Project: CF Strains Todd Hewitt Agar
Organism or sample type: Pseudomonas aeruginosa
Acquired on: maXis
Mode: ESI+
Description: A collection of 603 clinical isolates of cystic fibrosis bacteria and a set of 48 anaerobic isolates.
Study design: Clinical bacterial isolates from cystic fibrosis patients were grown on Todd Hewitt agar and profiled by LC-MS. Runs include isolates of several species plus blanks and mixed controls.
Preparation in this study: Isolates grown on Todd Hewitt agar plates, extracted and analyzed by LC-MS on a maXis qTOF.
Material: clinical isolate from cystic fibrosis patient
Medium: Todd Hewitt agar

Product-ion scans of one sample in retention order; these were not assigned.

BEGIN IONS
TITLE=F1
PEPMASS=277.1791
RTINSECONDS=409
81.067 8
105.072 9
108.083 8
137.101 11
138.063 9
139.018 8
147.119 9
149.023 13
150.090 24
164.107 10
164.986 11
176.059 9
194.082 9
195.088 31
205.101 9
218.770 9
224.126 100
250.141 9
END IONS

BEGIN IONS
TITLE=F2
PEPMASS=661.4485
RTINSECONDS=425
234.869 15
239.059 14
284.069 13
313.147 13
337.123 11
341.253 11
371.159 11
391.142 14
439.215 12
453.032 12
455.889 11
495.264 25
523.511 12
524.376 11
556.702 11
571.161 13
607.392 18
661.449 100
END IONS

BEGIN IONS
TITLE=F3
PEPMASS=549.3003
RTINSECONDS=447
56.999 14
91.057 12
104.993 14
121.061 23
133.102 12
151.090 11
163.166 12
188.140 11
209.112 11
214.094 11
217.004 11
233.109 11
242.021 11
291.228 12
294.971 11
327.880 11
379.169 100
380.172 17
END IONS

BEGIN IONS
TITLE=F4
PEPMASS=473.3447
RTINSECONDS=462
130.997 12
137.059 13
162.053 10
165.053 15
176.138 11
188.137 15
213.070 17
223.048 12
295.158 12
298.868 15
302.173 11
310.916 11
366.304 13
369.079 13
386.899 12
415.195 12
455.340 11
473.345 100
END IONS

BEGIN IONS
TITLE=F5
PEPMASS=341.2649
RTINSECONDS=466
109.108 8
130.043 12
134.073 13
140.066 4
149.015 9
159.065 8
168.103 8
173.080 8
228.277 11
243.160 8
323.345 8
338.251 7
341.265 100
END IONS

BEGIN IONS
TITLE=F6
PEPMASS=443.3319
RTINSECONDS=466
99.079 8
121.068 10
135.120 11
150.094 12
165.088 13
178.096 12
180.989 9
181.121 19
197.966 12
204.924 11
213.146 10
236.123 8
273.130 9
285.323 9
326.225 10
368.136 8
440.402 8
443.331 100
END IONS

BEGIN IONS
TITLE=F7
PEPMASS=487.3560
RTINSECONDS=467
106.871 8
119.005 11
165.078 8
166.981 9
174.073 9
177.090 12
179.076 9
186.945 9
198.986 10
263.198 10
265.062 9
291.125 20
315.182 11
364.153 8
372.175 10
438.019 9
485.150 9
487.358 100
END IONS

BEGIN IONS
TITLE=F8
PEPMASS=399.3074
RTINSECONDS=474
128.092 7
130.995 9
135.122 7
162.050 7
172.130 7
203.025 5
210.047 6
213.167 7
215.084 5
237.086 8
253.197 6
283.918 7
293.225 7
312.239 5
338.277 10
380.319 5
397.259 6
399.308 100
END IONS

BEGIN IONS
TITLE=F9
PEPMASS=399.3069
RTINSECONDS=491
109.102 12
118.971 11
123.113 11
149.062 11
150.063 9
168.029 14
253.131 12
284.294 11
290.288 11
307.934 10
311.289 12
312.307 10
313.161 13
352.811 10
353.999 12
356.288 9
397.208 10
399.307 100
END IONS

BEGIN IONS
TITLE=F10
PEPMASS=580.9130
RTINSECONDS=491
115.075 79
117.088 47
137.108 50
159.134 50
175.133 58
177.114 49
204.156 61
227.135 53
233.177 100
279.691 46
306.213 53
381.163 48
407.203 47
410.282 50
447.293 50
523.393 46
563.392 56
578.329 72
END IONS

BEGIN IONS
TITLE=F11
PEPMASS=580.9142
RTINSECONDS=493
117.088 61
157.103 60
186.121 100
197.115 58
224.137 64
234.096 60
244.165 66
331.863 57
371.243 100
379.185 68
390.249 59
419.250 62
457.342 58
499.225 58
505.331 67
579.298 76
579.347 72
579.382 72
END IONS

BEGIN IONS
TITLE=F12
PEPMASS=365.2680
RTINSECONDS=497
116.984 24
140.002 17
144.168 29
156.180 44
183.186 19
185.220 20
193.100 18
202.117 14
205.072 10
212.245 29
219.062 14
229.026 25
238.055 21
254.284 23
256.298 100
300.039 14
325.207 10
353.232 18
END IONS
